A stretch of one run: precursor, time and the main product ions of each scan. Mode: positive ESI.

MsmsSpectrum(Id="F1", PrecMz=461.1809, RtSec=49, x=[252.1076, 210.0799, 138.0559, 137.0602, 136.0616, 117.0556], height=[17, 11, 2, 5, 100, 7])

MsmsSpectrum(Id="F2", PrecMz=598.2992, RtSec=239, x=[598.2979, 558.2566, 487.5638, 381.1436, 366.0984, 345.0801, 338.1721, 276.7924, 227.0668, 218.9982, 186.0758, 185.0776, 184.0727, 179.0027, 143.1081, 136.9753], height=[13, 2, 2, 2, 4, 2, 2, 2, 4, 2, 6, 13, 100, 2, 3, 2])

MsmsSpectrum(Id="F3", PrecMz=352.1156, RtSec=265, x=[352.1152, 350.2287, 334.1027, 324.0898, 314.1315, 312.1269, 290.1109, 272.1684, 270.0246, 236.0766, 229.0501, 217.0550, 206.1189, 192.1408, 150.9454, 143.0008, 123.0402], height=[100, 5, 30, 4, 5, 7, 5, 4, 4, 4, 6, 6, 5, 4, 7, 5, 5])

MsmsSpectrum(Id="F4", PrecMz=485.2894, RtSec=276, x=[470.2849, 456.2472, 431.3054, 430.2968, 414.2973, 413.2887, 412.2829, 338.2562, 337.2518, 320.2463, 319.2408, 318.2038, 255.1734, 241.1943, 241.1610, 239.1833, 237.1650, 228.1499, 227.1801, 227.1433, 225.1624, 223.1474, 214.1644, 213.1649, 211.1461, 209.1308, 199.1479, 197.1315, 187.1443, 171.1200, 159.1182, 158.0866, 157.1010, 147.1181, 143.0845, 93.0724], height=[10, 6, 4, 12, 5, 37, 100, 15, 47, 5, 17, 7, 4, 4, 8, 5, 4, 4, 8, 16, 7, 8, 4, 16, 4, 12, 9, 7, 5, 4, 7, 6, 4, 7, 4, 4])

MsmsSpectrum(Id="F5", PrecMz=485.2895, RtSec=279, x=[470.2881, 468.2406, 456.2515, 431.2985, 430.2944, 414.2876, 413.2864, 412.2831, 355.2655, 338.2553, 337.2522, 320.2462, 319.2409, 295.2450, 295.2055, 293.2257, 255.1759, 241.1946, 228.1444, 227.1774, 227.1431, 225.1643, 223.1486, 213.1635, 212.1274, 211.1483, 209.1319, 201.1638, 199.1472, 185.1299, 159.1149, 158.0811, 157.1017, 149.0948, 147.1173, 145.1023], height=[12, 5, 7, 7, 13, 7, 34, 100, 3, 19, 56, 8, 28, 4, 4, 5, 4, 5, 5, 8, 21, 4, 6, 13, 4, 6, 14, 4, 11, 9, 4, 19, 4, 4, 8, 5])

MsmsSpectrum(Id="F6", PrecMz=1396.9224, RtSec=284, x=[933.6283, 932.6252, 931.6217, 468.3212, 467.3184, 466.3153, 449.3083, 448.3048, 432.3011, 431.2979, 430.2943, 413.2872, 412.2836, 337.2515], height=[5, 15, 27, 4, 26, 100, 10, 39, 2, 15, 56, 10, 37, 3])

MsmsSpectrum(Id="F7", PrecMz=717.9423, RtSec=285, x=[522.2735, 506.2684, 505.2668, 504.2620, 488.2970, 486.2605, 485.7918, 485.2901, 466.3180, 448.3043, 432.3016, 431.2968, 430.2951, 414.2935, 413.2877, 412.2833, 338.2560, 337.2509, 319.2425, 213.1653, 211.1480, 209.1302, 199.1462, 158.0809, 109.1042], height=[4, 6, 32, 100, 4, 3, 3, 5, 5, 8, 3, 10, 26, 2, 20, 66, 7, 18, 6, 2, 2, 3, 3, 3, 3])

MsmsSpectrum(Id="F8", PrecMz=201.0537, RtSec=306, x=[184.1122, 180.1712, 117.0620, 117.0004, 116.9845, 110.9804, 98.9755, 82.9965], height=[13, 4, 4, 4, 11, 5, 100, 3])

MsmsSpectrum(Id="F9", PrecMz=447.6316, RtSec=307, x=[445.9825, 412.2886, 378.0875, 360.0793, 342.0656, 330.0707, 324.0539, 319.1656, 317.0875, 316.1321, 316.0864, 315.0860, 314.0851, 308.3653, 307.0798, 306.7389, 306.0827, 305.2607, 305.0797, 300.1876, 298.0748, 286.1088, 283.1482, 281.1836, 281.0706, 280.0635, 280.0366, 270.1045, 269.0994, 268.0963, 242.1182, 217.1196, 196.0883, 174.0792, 124.9996, 97.1045], height=[2, 3, 3, 6, 5, 3, 6, 2, 3, 2, 17, 9, 98, 3, 4, 2, 11, 2, 85, 2, 28, 5, 3, 2, 5, 37, 2, 3, 13, 100, 2, 2, 3, 3, 3, 3])

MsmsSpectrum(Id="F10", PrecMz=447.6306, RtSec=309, x=[360.0748, 343.0649, 342.0641, 334.0888, 324.9287, 324.0536, 323.0895, 316.0848, 315.0878, 314.0867, 306.8687, 306.0845, 305.0800, 304.0985, 299.0759, 298.0742, 283.0830, 281.0676, 280.0646, 270.1043, 269.0980, 268.0963], height=[3, 2, 6, 2, 2, 8, 3, 5, 10, 63, 2, 10, 100, 2, 4, 22, 3, 3, 16, 3, 17, 88])

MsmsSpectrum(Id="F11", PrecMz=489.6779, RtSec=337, x=[489.6785, 412.1074, 388.1098, 370.0963, 343.1212, 342.1174, 335.1088, 334.1158, 333.1122, 328.1019, 320.1036, 319.0969, 316.0863, 314.0862, 305.0809, 298.0751, 280.0649, 269.0995, 268.0963], height=[13, 4, 2, 4, 6, 71, 2, 12, 100, 34, 4, 32, 3, 19, 15, 6, 8, 6, 30])

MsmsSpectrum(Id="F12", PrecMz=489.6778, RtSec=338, x=[489.6792, 388.1078, 370.0978, 343.1211, 342.1166, 342.0632, 336.1178, 335.1093, 334.1144, 333.1112, 329.1066, 328.1014, 324.0550, 320.0971, 319.0963, 314.0866, 305.0810, 298.0771, 280.0645, 269.0995, 268.0965], height=[13, 3, 6, 8, 70, 3, 2, 3, 14, 100, 2, 30, 2, 2, 28, 16, 15, 4, 6, 4, 25])

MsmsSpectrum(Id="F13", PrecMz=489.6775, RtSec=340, x=[489.6780, 388.1054, 370.0971, 344.1174, 343.1199, 342.1176, 342.0629, 334.1143, 333.1115, 329.1080, 328.1012, 324.0543, 320.0999, 319.0965, 314.0865, 306.0818, 305.0809, 298.0764, 280.0652, 269.1004, 268.0958], height=[17, 2, 5, 2, 10, 58, 3, 9, 100, 2, 29, 3, 3, 31, 12, 2, 15, 4, 5, 4, 28])

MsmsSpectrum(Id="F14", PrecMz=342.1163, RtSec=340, x=[342.1176, 340.3617, 333.1127, 326.0269, 325.8289, 324.0182, 322.0828, 314.0891, 298.0783, 296.0356, 285.1151, 285.0857, 284.0921, 281.1478, 269.1010, 268.0971, 267.7386, 266.0758, 256.0500, 248.8846, 214.1306, 212.1065, 210.0886, 202.2150, 187.9540, 186.2193, 184.2068, 184.1115, 175.0229, 158.0974, 149.0942, 133.0733, 109.1043, 84.0784], height=[5, 28, 6, 5, 5, 5, 4, 11, 7, 7, 5, 5, 5, 7, 24, 100, 4, 4, 5, 5, 7, 14, 4, 8, 5, 8, 5, 10, 6, 11, 4, 7, 6, 6])

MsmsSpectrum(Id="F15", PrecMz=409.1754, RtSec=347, x=[409.1757, 393.2182, 371.2988, 352.1163, 313.2031, 298.0447, 290.1400, 287.2408, 284.7510, 272.9713, 268.9958, 246.1579, 227.0598, 226.0597, 225.0810, 202.0818, 189.0091, 184.2236, 159.0455, 141.9673, 133.9648, 122.1076, 64.9772], height=[100, 5, 5, 5, 5, 7, 5, 5, 6, 5, 6, 5, 6, 6, 6, 6, 6, 15, 5, 6, 5, 5, 6])

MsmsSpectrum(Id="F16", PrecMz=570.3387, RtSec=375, x=[413.2154, 412.2086, 383.2101, 340.1532, 323.1593, 312.1198, 299.1122, 283.1168, 281.1028, 257.0974, 256.0912, 239.0872, 222.0906, 210.0949, 185.0744, 184.0724, 166.0616, 124.9988, 109.0994, 104.1076, 101.0609, 86.0969], height=[3, 4, 3, 3, 6, 9, 15, 3, 2, 2, 13, 6, 4, 2, 6, 100, 4, 4, 2, 13, 2, 2])

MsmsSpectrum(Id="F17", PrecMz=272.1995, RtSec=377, x=[272.2001, 270.1865, 212.1445, 210.9836, 199.0947, 195.0997, 187.0885, 186.0804, 185.0821, 184.0756, 174.0951, 173.0770, 172.0754, 169.0856, 161.0823, 160.0747, 160.0215, 159.0680, 158.0595, 155.0832, 141.0678, 132.0454, 130.0666, 129.0452, 107.9677, 100.0805], height=[100, 3, 1, 1, 2, 1, 2, 2, 4, 7, 1, 3, 10, 2, 2, 3, 1, 17, 2, 1, 1, 1, 3, 1, 1, 2])

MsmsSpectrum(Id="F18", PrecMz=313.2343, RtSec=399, x=[313.2336, 283.0767, 268.0942, 264.0863, 228.1020, 211.0802, 186.2173, 186.0917, 175.0167, 172.2035, 159.9794, 159.0656, 149.0611, 147.1131, 145.0161, 144.0452, 108.0478, 107.0877, 105.0739, 95.0888, 83.0493], height=[100, 5, 17, 6, 4, 7, 9, 4, 5, 4, 8, 4, 6, 5, 6, 5, 5, 5, 9, 6, 5])

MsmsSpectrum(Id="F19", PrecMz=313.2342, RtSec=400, x=[313.2327, 273.1689, 268.1002, 228.0452, 213.0422, 212.1092, 211.1003, 210.0795, 169.0307, 147.0768, 146.9758, 131.0201, 124.1235, 121.1005, 112.0761, 105.0352, 104.1064, 81.0318], height=[100, 4, 8, 5, 6, 11, 5, 9, 4, 5, 5, 5, 4, 5, 4, 4, 5, 5])

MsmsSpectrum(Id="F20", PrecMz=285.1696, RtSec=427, x=[269.1047, 259.1140, 258.1118, 204.0939, 204.0023, 203.0923, 179.0048, 175.0139, 165.9790, 153.0040, 152.0598, 147.0045, 141.0684, 140.0624, 138.0129, 137.0605, 137.0078, 135.0312, 133.0593, 123.0143, 122.9918, 122.0151, 121.0138, 118.9978, 104.9847, 96.0959, 75.0272], height=[4, 4, 4, 6, 4, 16, 6, 7, 4, 13, 5, 4, 5, 5, 4, 6, 37, 4, 7, 7, 8, 8, 100, 19, 8, 7, 5])

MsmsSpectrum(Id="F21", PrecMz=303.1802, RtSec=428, x=[285.1705, 221.1059, 221.0822, 219.0849, 205.0861, 204.0979, 203.0929, 199.0144, 175.1089, 164.0236, 160.9922, 158.0405, 153.0035, 151.0954, 151.0209, 149.1023, 149.0212, 138.0136, 137.0090, 133.0648, 131.9516, 129.0726, 123.0124, 122.0128, 121.0133, 120.0586, 120.0239, 118.9975, 110.9609, 109.1014, 105.9801, 89.0627, 85.1046, 85.0485], height=[8, 5, 3, 3, 7, 7, 28, 4, 3, 4, 6, 3, 13, 4, 4, 5, 4, 3, 34, 3, 3, 4, 8, 11, 100, 3, 6, 7, 3, 3, 4, 4, 4, 4])

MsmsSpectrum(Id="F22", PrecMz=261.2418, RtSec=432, x=[246.1105, 215.0789, 200.1951, 189.0738, 176.0616, 175.0631, 159.0689, 147.0644, 142.0666, 136.9883, 136.0485, 133.0481, 117.9579, 115.0067, 111.0769, 107.0686, 98.9769], height=[9, 7, 6, 7, 7, 100, 10, 13, 7, 6, 7, 7, 7, 6, 8, 8, 59])

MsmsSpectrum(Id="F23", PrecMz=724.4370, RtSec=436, x=[724.4410, 566.3069, 536.2991, 510.3265, 494.2865, 494.2556, 467.2260, 466.2263, 438.2260, 425.2199, 354.1297, 341.1246, 310.1860, 282.1100, 281.1038, 226.0863, 223.0915, 222.0881, 185.0765, 184.0727, 124.9984, 86.0972], height=[4, 7, 3, 3, 2, 2, 2, 3, 3, 5, 8, 12, 3, 6, 2, 2, 3, 12, 16, 100, 3, 3])

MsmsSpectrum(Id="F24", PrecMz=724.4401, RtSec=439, x=[567.3121, 566.3080, 494.2587, 466.2233, 425.2178, 410.1964, 341.1220, 282.1084, 281.1034, 222.0885, 185.0752, 184.0729, 124.9994, 86.0968], height=[3, 4, 4, 5, 8, 3, 10, 3, 2, 11, 5, 100, 2, 3])

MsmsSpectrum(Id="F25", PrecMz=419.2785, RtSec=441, x=[419.2758, 417.3128, 372.0690, 337.2118, 334.1769, 327.1121, 321.1460, 293.1369, 292.1275, 238.0668, 210.0785, 197.1285, 192.9843, 156.0737, 142.0591, 127.0358, 113.0598], height=[100, 5, 13, 9, 6, 5, 5, 8, 5, 6, 26, 5, 6, 9, 6, 5, 7])

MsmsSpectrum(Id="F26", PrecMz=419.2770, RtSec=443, x=[419.2774, 383.0232, 377.0876, 362.2572, 345.0680, 316.1547, 294.1299, 293.1408, 292.0039, 266.0393, 264.2634, 210.0784, 192.0640, 187.0873, 176.0011, 164.0032, 163.0367, 149.0230, 145.0806, 112.0494, 110.0256, 107.0913, 106.9397, 104.1130], height=[100, 4, 4, 4, 6, 4, 4, 6, 4, 5, 4, 4, 4, 5, 5, 4, 6, 5, 4, 4, 4, 4, 5, 5])

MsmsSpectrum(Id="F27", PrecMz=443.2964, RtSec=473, x=[443.2987, 425.2664, 424.3221, 397.2998, 357.2274, 341.1078, 340.2186, 321.2085, 304.2047, 287.0292, 285.2663, 282.0900, 265.1155, 258.0324, 218.1042, 198.1328, 189.0063, 185.0106, 183.0608, 164.0190, 163.0267, 155.0127, 153.0901, 140.0676, 128.9898, 127.1140, 125.0965, 125.0001, 105.0674, 99.0783, 87.1033, 82.0639], height=[100, 3, 3, 6, 3, 3, 7, 11, 4, 3, 2, 3, 3, 3, 3, 2, 3, 2, 3, 3, 5, 3, 2, 3, 3, 3, 5, 4, 3, 3, 4, 3])

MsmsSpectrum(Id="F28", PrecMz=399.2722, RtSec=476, x=[399.2722, 357.2400, 357.1507, 311.3055, 296.2964, 283.2586, 281.1306, 184.0728, 141.0516, 137.1004, 137.0601, 99.1161], height=[100, 5, 5, 4, 11, 8, 6, 10, 4, 5, 4, 5])

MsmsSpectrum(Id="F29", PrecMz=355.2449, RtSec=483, x=[355.2460, 321.1261, 299.1704, 295.2844, 274.9682, 266.9133, 264.2656, 229.0668, 211.1075, 211.0633, 210.0790, 183.0593, 179.0994, 136.0849, 130.0526, 128.9562, 120.0894, 95.0921, 87.9785, 86.0956, 83.0869, 77.0049, 62.0119], height=[100, 7, 6, 7, 6, 7, 7, 5, 6, 9, 20, 6, 6, 8, 7, 6, 7, 11, 7, 7, 6, 7, 9])

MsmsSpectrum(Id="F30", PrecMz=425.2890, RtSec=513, x=[425.2895, 405.2868, 384.1892, 339.3196, 301.1431, 279.1970, 277.1802, 249.1112, 211.0962, 205.0420, 186.0599, 185.0733, 184.0743, 176.0744, 171.0089, 167.0335, 153.1256, 148.0619, 127.1123, 93.0692], height=[100, 9, 7, 5, 13, 5, 5, 6, 5, 6, 5, 5, 8, 6, 10, 5, 6, 5, 6, 6])

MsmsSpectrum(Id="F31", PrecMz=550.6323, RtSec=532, x=[550.6299, 548.6179, 515.3378, 507.2075, 375.1064, 347.0542, 346.1487, 307.1144, 299.3536, 292.1628, 270.2496, 270.0766, 264.2711, 255.1077, 232.0643, 220.1743, 191.1447, 167.1451, 163.0509, 133.0882, 104.9934], height=[100, 5, 2, 2, 3, 3, 2, 3, 5, 3, 2, 2, 5, 4, 3, 3, 2, 2, 3, 3, 2])

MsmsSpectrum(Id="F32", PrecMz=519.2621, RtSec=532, x=[519.2639, 517.3759, 480.1425, 471.3761, 420.2242, 412.2427, 385.2884, 283.2654, 259.1036, 242.1190, 201.1113, 184.0749, 139.0355, 123.1170, 122.0330, 110.0355, 86.0998], height=[100, 9, 5, 5, 4, 5, 4, 4, 5, 4, 5, 12, 5, 4, 4, 6, 4])

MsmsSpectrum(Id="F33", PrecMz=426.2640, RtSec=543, x=[398.2404, 391.1360, 382.2216, 381.2273, 380.2209, 371.1658, 368.3923, 364.3184, 324.2414, 317.1358, 316.1244, 312.1241, 211.0984, 193.0866, 185.0492, 183.0571, 181.0897, 171.0573, 169.0515, 153.0864, 149.0250, 124.1218, 123.0435, 101.0595, 99.0426, 89.0611], height=[3, 3, 4, 35, 100, 3, 3, 3, 6, 3, 3, 10, 4, 3, 4, 3, 3, 3, 3, 4, 5, 3, 3, 4, 4, 3])

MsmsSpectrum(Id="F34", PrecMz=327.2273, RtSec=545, x=[327.2269, 285.2984, 281.2815, 268.2551, 248.2420, 240.1730, 210.0815, 209.1289, 186.2208, 184.8869, 181.0859, 177.1645, 175.0188, 158.0005, 149.1330, 139.0615, 98.9875, 97.0999, 96.0898, 93.0689], height=[64, 14, 12, 12, 14, 12, 49, 13, 100, 13, 13, 12, 13, 17, 14, 13, 24, 14, 16, 13])

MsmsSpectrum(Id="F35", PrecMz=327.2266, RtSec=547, x=[327.2246, 325.1727, 285.2952, 284.2906, 245.1262, 211.0797, 210.0796, 205.0869, 196.0640, 187.2195, 186.2230, 186.1924, 185.2033, 184.2074, 183.0565, 175.0144, 153.0668, 145.1018, 136.0353, 135.1153, 113.0614, 109.0650], height=[100, 16, 60, 28, 20, 43, 39, 16, 17, 29, 59, 20, 18, 27, 21, 15, 16, 20, 20, 16, 19, 20])

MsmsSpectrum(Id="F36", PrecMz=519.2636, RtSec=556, x=[519.2603, 517.3925, 463.3026, 455.3145, 449.3004, 443.2342, 418.2094, 382.2976, 381.2966, 365.2623, 364.1735, 353.1813, 318.8367, 301.1896, 279.1205, 251.2177, 247.1692, 237.1132, 233.0798, 211.9710, 210.0809, 194.0524, 184.8863, 180.8868, 177.1120, 173.0130, 163.0672, 159.0664, 157.0936, 139.1118, 137.0584, 106.0869], height=[100, 2, 5, 2, 2, 2, 2, 3, 4, 3, 5, 2, 2, 2, 2, 2, 2, 2, 2, 2, 8, 2, 2, 2, 2, 2, 3, 4, 3, 3, 4, 3])

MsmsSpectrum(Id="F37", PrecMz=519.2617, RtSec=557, x=[519.2612, 517.4450, 517.3864, 505.5243, 499.3276, 463.3043, 457.3213, 382.3056, 381.3010, 374.1788, 364.1729, 363.1702, 348.1517, 347.1870, 313.3229, 307.2303, 307.1065, 269.1969, 260.8168, 239.1320, 221.1490, 211.1094, 211.0869, 210.0794, 183.1056, 159.0649, 141.1036, 123.0404], height=[100, 2, 1, 2, 1, 2, 2, 2, 4, 2, 2, 3, 1, 2, 2, 2, 3, 2, 2, 2, 2, 1, 2, 1, 2, 3, 2, 1])

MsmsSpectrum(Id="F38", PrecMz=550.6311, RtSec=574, x=[550.6285, 548.3533, 547.3304, 544.3145, 509.2740, 437.1869, 434.3015, 413.1864, 378.1923, 377.2714, 369.1819, 367.1737, 363.1751, 353.1724, 349.8075, 335.1826, 312.1203, 299.3524, 298.3495, 286.3075, 279.2943, 277.1751, 265.2713, 265.1060, 264.2675, 235.1562, 232.0608, 215.1455, 209.0814, 165.0552, 157.1056, 153.0906, 127.0433, 111.0819, 109.0995, 74.0969], height=[100, 1, 1, 1, 2, 1, 1, 1, 1, 1, 1, 1, 2, 1, 1, 1, 1, 2, 2, 1, 1, 1, 2, 1, 4, 1, 3, 1, 1, 1, 2, 1, 1, 1, 1, 1])

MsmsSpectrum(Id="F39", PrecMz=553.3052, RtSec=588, x=[553.3041, 551.6871, 551.6327, 551.3901, 551.2923, 550.6307, 511.2919, 510.2783, 491.3335, 443.1677, 441.1449, 419.2315, 366.1710, 364.2128, 363.1705, 355.0771, 308.1110, 307.1055, 301.1404, 297.3332, 280.2003, 264.2705, 255.1199, 252.2688, 251.0437, 232.0618, 229.0426, 197.0793, 179.1037, 166.0619, 162.1375, 137.0583, 124.9986, 123.0403, 89.0609, 80.0232], height=[100, 2, 52, 14, 1, 7, 3, 2, 2, 2, 2, 5, 2, 2, 9, 1, 3, 5, 2, 2, 1, 2, 1, 1, 3, 2, 1, 1, 1, 1, 1, 1, 1, 1, 2, 1])

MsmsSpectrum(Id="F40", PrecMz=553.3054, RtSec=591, x=[553.3052, 551.6754, 551.6325, 550.6282, 511.2996, 510.2852, 413.2658, 411.3829, 381.2563, 364.1755, 363.1727, 361.2015, 361.1480, 351.1745, 331.1728, 311.2965, 309.1697, 307.1082, 275.1240, 265.2719, 251.0452, 232.2003, 232.0576, 231.1340, 211.1663, 199.0935, 189.1098, 179.1058, 176.1178, 176.1012, 163.1127, 143.1061, 125.0211, 123.1187, 120.0788, 107.0488], height=[74, 5, 100, 10, 4, 6, 5, 3, 4, 6, 22, 5, 3, 4, 3, 3, 3, 11, 3, 5, 6, 3, 4, 4, 4, 3, 3, 3, 3, 3, 4, 3, 3, 4, 3, 4])

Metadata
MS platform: impact
Study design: Pseudomonas aeruginosa PAO1 was grown statically for 72 h in nine artificial sputum media formulations and LB to compare secondary metabolite production. Each medium had growth wells and cell-free control wells. A follow-up compared SCFM1 with SCFM1 plus porcine gastric mucin.
Run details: run type: medium control; setting: static 24-well plate, 37 C; medium: SCFM3 artificial sputum medium; time: 72 h
Dataset: Artificial Sputum Medium Formulation Impacts Psuedomonas aeruginosa Chemotype
Tags: artificial sputum medium, ASM, Biofilm
